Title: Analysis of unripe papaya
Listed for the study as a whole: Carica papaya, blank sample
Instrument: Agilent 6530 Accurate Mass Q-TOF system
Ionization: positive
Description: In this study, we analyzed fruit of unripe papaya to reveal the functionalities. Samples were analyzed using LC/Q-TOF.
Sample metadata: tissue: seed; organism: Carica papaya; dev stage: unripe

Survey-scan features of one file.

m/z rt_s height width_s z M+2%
158.002 714 1.5e3 3 - -
182.976 714 1.6e3 4 - -
153.032 715 1.4e3 10 - -
223.989 715 1.3e3 4 - -
232.979 715 1.9e3 11 - -
133.067 716 1.8e3 24 - -
128.952 717 1.5e3 25 - -
158.002 719 1.5e3 8 - -
185.064 719 1.3e3 8 - -
153.034 721 1.3e3 8 - -
186.959 721 1.2e3 6 - -
232.982 721 1.8e3 4 - -
223.990 723 1.2e3 3 - -
149.044 723 2.1e3 33 - -
116.052 723 1.7e3 13 - -
149.043 724 2.4e3 4 - -
112.006 724 2.6e3 79 - -
152.036 725 1.5e3 3 - -
151.951 726 1.8e3 2 - -
140.956 726 1.6e3 12 - -
143.000 726 2.9e3 11 - -
232.982 726 1.4e3 2 - -
158.002 726 1.8e3 7 - -
149.952 726 3.5e3 12 - -
96.961 727 1.4e3 40 - -
133.067 728 1.9e3 33 - -
128.025 728 1.7e3 48 - -
168.049 728 3.7e3 15 - -
66.019 729 1.4e3 14 - -
129.021 729 1.3e3 8 - -
223.986 729 1.3e3 4 - -
143.000 729 2.6e3 12 - -
152.037 730 1.4e3 5 - -
186.960 730 1.2e3 2 - -
232.979 731 2.0e3 21 - -
153.949 731 1.5e3 16 - -
140.953 733 1.4e3 2 - -
140.958 734 1.2e3 2 - -
175.975 735 1.2e3 18 - -
149.044 735 2.7e3 22 - -
116.052 735 1.5e3 11 - -
130.966 735 1.5e3 13 - -
182.978 736 1.9e3 32 - -
96.964 737 1.4e3 3 - -
223.988 738 1.5e3 25 - -
153.950 739 1.5e3 3 - -
129.021 739 1.3e3 9 - -
152.036 740 1.5e3 8 - -
128.953 740 1.3e3 7 - -
158.003 741 1.5e3 3 - -
149.952 742 3.1e3 7 - -
151.949 742 2.2e3 58 - -
158.001 742 1.6e3 2 - -
158.003 745 1.3e3 1 - -
152.037 745 1.6e3 11 - -
140.954 745 1.4e3 3 - -
158.000 745 1.5e3 3 - -
140.953 747 1.2e3 2 - -
116.053 748 1.6e3 29 - -
153.033 748 1.4e3 14 - -
157.997 752 1.6e3 2 - -
153.949 753 1.4e3 25 - -
128.952 754 1.4e3 17 - -
232.980 754 1.9e3 9 - -
176.929 754 1.2e3 13 - -
152.037 755 1.4e3 14 - -
149.044 755 2.6e3 18 - -
130.965 755 1.7e3 18 - -
223.989 757 1.5e3 7 - -
153.033 757 1.2e3 21 - -
232.982 757 1.3e3 1 - -
158.001 758 1.7e3 17 - -
143.000 759 2.7e3 47 - -
232.978 760 1.6e3 3 - -
128.027 761 1.2e3 2 - -
232.981 761 1.4e3 3 - -
130.963 762 1.3e3 2 - -
182.977 764 1.7e3 5 - -
231.168 764 1.4e3 4 - -
140.952 766 1.4e3 4 - -
232.979 767 1.5e3 8 - -
152.035 767 1.3e3 20 - -
223.987 768 1.4e3 6 - -
182.977 768 1.3e3 3 - -
140.956 769 1.4e3 5 - -
153.948 769 1.3e3 16 - -
158.004 769 1.2e3 1 - -
96.960 770 1.2e3 2 - -
140.953 772 1.6e3 6 - -
133.067 772 1.6e3 20 - -
116.053 773 1.3e3 19 - -
122.963 773 2.0e3 234 - -
232.982 773 1.2e3 4 - -
182.978 774 1.7e3 5 - -
384.247 774 1.3e3 7 - -
129.021 775 1.3e3 6 - -
130.965 775 1.5e3 17 - -
140.955 775 1.5e3 7 - -
133.065 777 1.3e3 1 - -
157.966 778 1.2e3 9 - -
